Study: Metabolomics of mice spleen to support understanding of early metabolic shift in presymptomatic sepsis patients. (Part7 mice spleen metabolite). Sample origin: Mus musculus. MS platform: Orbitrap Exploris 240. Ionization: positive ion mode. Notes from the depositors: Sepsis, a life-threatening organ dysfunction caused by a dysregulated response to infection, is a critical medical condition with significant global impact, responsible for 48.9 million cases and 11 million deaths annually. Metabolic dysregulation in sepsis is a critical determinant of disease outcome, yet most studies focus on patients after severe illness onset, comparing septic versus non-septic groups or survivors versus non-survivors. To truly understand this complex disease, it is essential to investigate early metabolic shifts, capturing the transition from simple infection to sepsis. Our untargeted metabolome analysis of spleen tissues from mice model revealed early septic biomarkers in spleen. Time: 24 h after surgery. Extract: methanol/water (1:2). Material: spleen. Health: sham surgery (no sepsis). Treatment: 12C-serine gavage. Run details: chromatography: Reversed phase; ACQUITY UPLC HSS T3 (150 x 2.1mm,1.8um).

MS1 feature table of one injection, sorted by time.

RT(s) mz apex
340 379.209 2.2e5
340 345.212 1.7e5
340 547.309 1.7e5
341 536.804 1.3e6
341 241.116 1.3e6
341 359.240 9.8e5
341 89.060 7.9e5
341 132.102 7.0e5
341 401.287 6.4e5
341 133.086 6.1e5
341 173.128 5.6e5
341 217.105 4.6e5
341 201.123 4.6e5
341 358.205 3.5e5
341 177.112 2.7e5
341 382.245 2.4e5
341 317.210 2.2e5
341 319.059 2.2e5
341 189.123 2.1e5
341 608.314 2.1e5
341 599.123 1.9e5
341 948.050 1.2e6
341 292.133 1.1e6
341 947.047 1.1e6
341 496.628 9.2e5
341 632.035 8.7e5
341 631.868 6.2e5
341 768.824 5.5e5
341 346.137 4.5e5
341 762.436 4.2e5
341 769.024 3.9e5
341 762.636 3.8e5
341 769.224 3.6e5
341 762.838 3.4e5
341 760.843 3.3e5
341 744.439 3.1e5
341 631.701 3.1e5
341 761.244 3.0e5
341 632.369 3.0e5
341 296.653 2.9e5
341 401.240 2.9e5
341 269.653 2.6e5
341 84.227 2.4e5
341 762.236 2.4e5
341 357.213 2.3e5
341 84.250 2.3e5
341 953.045 2.1e5
341 769.424 1.9e5
341 331.198 1.9e5
341 951.051 1.7e5
341 84.272 1.7e5
341 950.803 1.6e5
342 761.043 3.4e5
342 345.250 2.4e5
342 437.250 1.7e5
343 233.150 8.0e5
343 478.808 1.8e5
343 72.081 1.5e6
343 225.121 1.2e6
343 778.450 1.0e6
343 784.246 7.2e5
343 318.202 6.1e5
343 104.071 6.0e5
343 778.854 4.2e5
343 562.315 3.2e5
343 972.561 2.7e5
343 648.710 2.7e5
343 640.368 2.4e5
343 648.876 2.0e5
343 515.283 1.9e5
343 640.201 1.9e5
344 599.677 1.8e6
344 768.040 1.7e6
344 768.241 1.7e6
344 783.644 1.5e6
344 959.798 1.5e6
344 783.845 1.4e6
344 768.441 1.4e6
344 340.198 1.2e6
344 784.045 1.1e6
344 118.086 9.8e5
344 778.250 8.6e5
344 767.839 7.9e5
344 778.652 7.6e5
344 783.444 7.4e5
344 768.643 7.2e5
344 959.547 7.2e5
344 229.118 6.8e5
344 268.127 6.2e5
344 778.049 4.7e5
344 317.161 4.3e5
344 654.029 2.9e5
344 228.134 2.9e5
344 786.648 2.7e5
344 786.448 2.5e5
344 786.849 2.3e5
344 617.650 2.1e5
344 352.198 1.9e5
344 771.043 1.8e5
344 972.812 1.8e5
344 450.010 1.7e5
344 346.197 1.7e5
344 770.843 1.6e5
345 286.176 1.6e6
345 607.327 1.3e6
345 384.772 6.5e5
345 883.527 5.5e5
345 606.991 5.3e5
345 614.653 3.1e5
345 308.158 2.7e5
345 373.281 2.6e5
345 455.997 2.2e5
345 788.047 2.2e5
345 652.709 2.2e5
345 630.684 1.8e5
345 614.319 1.7e5
345 442.267 1.3e6
345 442.518 1.3e6
345 666.717 7.9e5
345 596.681 7.1e5
345 666.551 6.6e5
345 788.450 6.6e5
345 804.255 5.5e5
345 804.055 5.4e5
345 810.643 5.1e5
345 803.854 4.4e5
345 582.300 4.4e5
345 788.651 4.1e5
345 667.052 3.9e5
345 804.456 3.8e5
345 788.249 3.8e5
345 666.384 3.7e5
345 810.442 3.3e5
345 810.843 3.2e5
345 65.559 2.8e5
345 300.202 2.7e5
345 455.747 2.4e5
345 802.463 2.4e5
345 811.043 2.1e5
345 88.874 2.0e5
345 495.267 1.9e5
345 802.261 1.9e5
345 233.095 1.8e5
345 88.852 1.7e5
345 788.852 1.7e5
345 283.175 1.7e5
345 803.655 1.6e5
346 281.150 1.3e6
346 162.076 5.4e5
346 275.124 4.0e5
346 283.126 2.9e5
346 466.751 2.9e5
346 810.243 2.8e5
346 360.870 2.5e5
346 804.656 1.8e5
347 595.325 1.0e6
347 412.219 3.4e5
347 567.294 2.7e5
347 401.287 2.5e5
347 360.213 1.9e5
347 393.225 1.8e5
347 242.150 1.6e6
347 282.142 7.7e5
347 242.100 5.9e5
347 487.275 2.5e5
347 373.208 2.3e5
347 288.192 2.3e5
347 358.172 2.0e5
347 615.144 1.8e5
347 614.944 1.8e5
347 290.171 1.7e5
348 120.081 1.7e6
348 404.229 1.0e6
348 259.105 8.5e5
348 240.079 4.4e5
348 333.156 4.0e5
348 269.159 3.9e5
348 373.256 2.7e5
348 530.293 2.2e5
348 643.340 1.9e5
349 136.076 1.3e6
349 218.079 1.1e6
349 137.060 7.0e5
349 460.751 6.3e5
349 206.139 4.8e5
349 636.337 4.1e5
349 464.025 4.0e5
349 379.197 2.4e5
349 104.053 2.3e5
349 544.234 2.1e5
349 265.122 1.4e6
349 404.193 6.5e5
349 400.198 5.5e5
349 705.392 2.4e5
349 793.036 2.1e5
349 786.649 2.0e5
349 665.865 2.0e5
349 414.253 1.6e5
350 782.854 1.3e6
350 782.052 1.1e6
350 297.144 8.3e5
350 143.118 8.0e5
350 211.105 3.7e5
350 652.045 3.6e5
350 793.237 2.9e5
350 460.027 2.6e5
350 460.277 2.4e5
350 171.113 2.2e5
350 666.115 2.0e5
350 651.876 1.8e5
350 786.849 1.8e5
350 792.835 1.7e5
350 652.853 1.6e5
350 785.256 1.6e5
351 431.219 1.0e6
351 247.129 9.6e5
351 245.089 5.7e5
351 468.275 4.7e5
351 545.953 4.0e5
351 308.158 3.2e5
351 803.063 2.7e5
351 384.716 2.4e5
351 300.155 2.3e5
351 429.229 1.7e5
351 185.128 1.2e6
351 802.662 8.3e5
351 303.064 5.9e5
351 802.461 5.8e5
351 595.343 5.4e5
351 425.239 5.2e5
351 802.863 4.9e5
351 241.095 4.9e5
351 204.136 4.5e5
351 104.071 4.4e5
351 802.261 3.1e5
351 886.843 3.0e5
351 853.161 2.8e5
351 217.118 1.8e5
351 526.965 1.7e5
351 640.374 1.6e5
352 642.043 1.2e6
352 274.176 6.6e5
352 401.287 2.7e5
352 235.111 2.2e5
352 655.464 2.0e5
353 255.131 1.1e6
353 502.257 4.1e5
353 215.139 3.3e5
353 585.851 3.0e5
353 531.775 2.9e5
353 357.748 1.7e5
353 384.772 7.0e5
353 306.145 6.9e5
353 187.144 1.6e5
354 424.699 1.4e6
354 547.809 5.9e5
354 381.211 5.1e5
354 628.688 1.8e5
354 393.212 1.8e5
354 441.270 1.7e5
355 792.650 1.2e6
355 791.848 1.2e6
355 660.042 9.8e5
355 660.710 8.5e5
355 281.099 6.6e5
355 253.128 5.7e5
355 734.743 4.7e5
355 594.026 4.4e5
355 333.192 4.4e5
355 320.124 4.2e5
355 269.160 3.6e5
355 730.386 2.6e5
355 318.202 2.4e5
355 803.032 2.3e5
355 550.117 2.2e5
355 802.830 2.0e5
355 373.281 1.5e6
355 662.712 5.2e5
355 795.052 4.9e5
355 794.852 4.4e5
355 662.544 4.1e5
355 795.253 3.9e5
355 436.237 3.6e5
355 330.179 3.1e5
355 795.453 2.7e5
355 662.377 2.4e5
355 794.651 2.4e5
355 796.445 2.3e5
355 258.170 2.2e5
355 474.267 1.8e5
355 326.169 1.6e5
355 669.195 1.6e5
355 481.744 1.6e5
356 439.224 9.5e5
356 304.150 5.2e5
356 276.181 4.2e5
356 345.145 4.0e5
356 159.102 3.1e5
356 304.187 2.5e5
356 663.047 2.4e5
356 327.202 1.9e5
357 261.090 5.9e5
357 253.152 5.5e5
357 313.122 5.3e5
357 476.249 2.9e5
357 213.160 2.4e5
357 316.073 2.0e5
357 393.266 1.9e5
357 380.229 1.7e5
357 246.091 1.6e5
357 310.174 7.0e5
357 199.144 6.7e5
357 442.748 6.6e5
357 365.182 4.8e5
357 581.026 2.7e5
357 623.037 1.8e5
358 361.198 8.9e5
358 462.289 5.0e5
358 463.781 4.1e5
358 334.161 3.1e5
358 344.228 3.0e5
358 556.309 2.8e5
358 532.288 2.4e5
358 330.202 1.7e5
359 401.287 1.8e6
359 503.793 1.7e6
359 503.543 1.6e6
359 617.705 1.2e6
359 689.027 7.0e5
359 283.126 5.7e5
359 355.905 3.4e5
359 463.530 3.4e5
359 436.570 2.9e5
359 197.128 2.5e5
359 654.853 2.0e5
359 669.817 1.6e5
359 225.121 1.7e6
359 678.382 5.3e5
359 504.294 4.0e5
359 670.319 3.8e5
359 215.139 3.3e5
359 658.340 3.3e5
359 332.218 3.1e5
359 447.215 2.7e5
359 483.257 2.7e5
359 71.485 2.4e5
359 441.199 2.0e5
359 405.680 1.9e5
359 696.354 1.7e5
360 362.164 1.2e6
360 256.175 7.3e5
360 255.131 7.1e5
360 507.269 6.4e5
360 133.086 4.8e5
360 120.065 2.8e5
360 269.096 1.9e5
360 415.219 1.9e5
360 645.393 1.7e5
360 177.112 1.6e5
361 219.134 1.2e6
361 269.111 6.4e5
361 229.118 6.2e5
361 274.212 5.2e5
361 201.123 4.3e5
361 646.715 4.2e5
361 371.265 3.6e5
361 595.016 3.2e5
361 347.054 2.4e5
361 613.701 1.9e5
361 685.866 1.8e5
361 473.759 1.7e5
361 694.734 1.5e6
361 439.224 1.4e6
361 576.009 5.9e5
361 302.208 4.0e5
361 521.553 4.0e5
361 334.140 3.9e5
361 708.404 3.8e5
361 521.302 3.1e5
361 618.677 2.6e5
361 527.780 2.2e5
361 304.187 2.1e5
361 187.108 1.6e5
362 744.087 5.8e5
362 221.096 5.1e5
362 293.117 2.5e5
362 692.377 2.0e5
362 345.213 1.7e5
362 373.244 1.6e5
362 368.229 1.6e5
363 654.357 5.9e5
363 104.053 4.9e5
363 296.158 4.3e5
363 677.327 3.0e5
363 310.140 2.5e5
363 451.887 2.0e5
363 398.720 1.9e5
363 452.285 1.8e5
363 661.360 1.7e5
363 604.366 1.6e5
